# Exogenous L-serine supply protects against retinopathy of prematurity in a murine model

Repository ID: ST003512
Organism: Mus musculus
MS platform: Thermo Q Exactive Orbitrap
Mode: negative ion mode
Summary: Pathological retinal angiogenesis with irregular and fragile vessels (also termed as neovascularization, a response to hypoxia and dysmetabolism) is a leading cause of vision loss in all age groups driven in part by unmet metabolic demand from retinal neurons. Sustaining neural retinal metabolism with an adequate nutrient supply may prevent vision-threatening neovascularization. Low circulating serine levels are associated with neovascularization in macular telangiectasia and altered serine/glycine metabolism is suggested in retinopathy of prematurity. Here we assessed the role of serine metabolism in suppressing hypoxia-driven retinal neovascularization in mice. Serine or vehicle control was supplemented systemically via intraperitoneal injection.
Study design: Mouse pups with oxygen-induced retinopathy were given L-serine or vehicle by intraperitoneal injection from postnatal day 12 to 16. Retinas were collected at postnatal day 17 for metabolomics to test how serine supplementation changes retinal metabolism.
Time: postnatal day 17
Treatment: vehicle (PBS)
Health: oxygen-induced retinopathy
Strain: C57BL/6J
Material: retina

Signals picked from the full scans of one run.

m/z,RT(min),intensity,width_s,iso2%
439.084,12.24,1.5e4,4,-
299.026,12.24,1.3e4,18,-
207.013,12.24,1.3e4,9,-
216.829,12.24,1.2e4,32,-
221.983,12.26,5.5e4,14,-
96.985,12.26,3.9e4,5,-
212.833,12.26,3.3e4,62,-
420.020,12.26,1.5e4,6,-
279.565,12.29,3.9e4,9,-
78.970,12.31,7.4e4,10,-
665.067,12.31,4.1e4,13,-
314.904,12.31,3.4e4,18,-
145.050,12.31,3.4e4,4,-
80.964,12.31,3.2e4,12,-
265.147,12.31,2.8e4,6,-
78.945,12.33,9.9e4,8,-
264.005,12.33,3.2e4,8,-
332.029,12.33,2.9e4,13,-
295.023,12.33,2.3e4,11,-
194.895,12.33,2.1e4,12,-
176.891,12.33,1.9e4,13,-
361.981,12.33,1.5e4,7,-
118.997,12.36,7.2e4,16,-
80.962,12.36,5.4e4,15,-
215.113,12.36,4.2e4,9,-
198.982,12.36,3.6e4,16,-
178.939,12.36,3.1e4,13,-
316.868,12.36,1.5e4,9,-
232.901,12.36,1.5e4,22,-
216.927,12.38,6.5e4,19,-
390.899,12.38,6.0e4,12,-
409.144,12.38,4.7e4,15,-
423.160,12.38,4.6e4,15,-
387.009,12.38,4.1e4,9,-
536.067,12.38,3.2e4,7,-
610.798,12.38,2.4e4,12,-
185.901,12.38,2.1e4,13,-
488.875,12.38,1.9e4,9,-
356.998,12.38,1.4e4,13,-
214.047,12.40,8.1e4,10,-
319.042,12.40,7.5e4,10,-
278.948,12.40,7.0e4,12,-
428.025,12.40,6.3e4,9,-
437.175,12.40,4.2e4,15,-
585.075,12.40,3.9e4,9,-
317.098,12.40,2.5e4,5,-
198.916,12.40,2.4e4,21,-
412.881,12.40,2.3e4,14,-
271.999,12.40,2.1e4,9,-
395.128,12.40,2.0e4,16,-
152.001,12.40,1.6e4,33,-
545.914,12.40,1.5e4,11,-
487.099,12.42,9.5e4,9,-
78.945,12.42,8.0e4,14,-
194.995,12.42,1.6e4,10,-
194.897,12.42,1.5e4,10,-
176.893,12.42,1.3e4,9,-
176.978,12.42,1.3e4,14,-
78.970,12.44,8.6e4,12,-
135.944,12.44,1.9e4,14,-
194.926,12.44,1.7e4,14,-
122.974,12.44,1.2e4,40,-
196.011,12.46,6.2e4,10,-
223.986,12.46,5.3e4,14,-
178.883,12.46,3.2e4,31,-
118.950,12.46,2.0e4,21,-
266.966,12.46,1.8e4,8,-
390.523,12.46,1.8e4,8,-
252.038,12.46,1.6e4,19,-
78.392,12.46,1.5e4,15,-
474.811,12.46,1.4e4,15,-
152.925,12.48,2.7e4,25,-
266.957,12.48,2.5e4,9,-
203.066,12.48,2.2e4,9,-
118.003,12.48,1.7e4,319,-
84.772,12.48,1.4e4,10,-
182.044,12.50,1.5e4,12,-
499.036,12.50,1.2e4,6,-
200.055,12.54,7.0e4,9,-
226.034,12.54,4.9e4,10,-
244.045,12.54,3.7e4,9,-
304.080,12.54,3.2e4,12,-
241.082,12.54,2.8e4,9,-
129.042,12.54,2.1e4,6,-
325.064,12.54,2.1e4,8,-
130.533,12.54,2.1e4,6,-
121.518,12.54,1.8e4,6,-
540.991,12.54,1.7e4,9,-
84.771,12.54,1.3e4,22,-
156.065,12.54,1.2e4,10,-
443.015,12.56,9.0e4,13,-
615.258,12.56,8.1e4,12,-
629.273,12.56,6.9e4,12,-
643.289,12.56,5.3e4,12,-
607.173,12.56,4.2e4,8,-
145.050,12.56,3.6e4,8,-
601.242,12.56,3.3e4,13,-
91.029,12.56,3.3e4,14,-
240.546,12.56,3.2e4,9,-
461.025,12.56,2.7e4,13,-
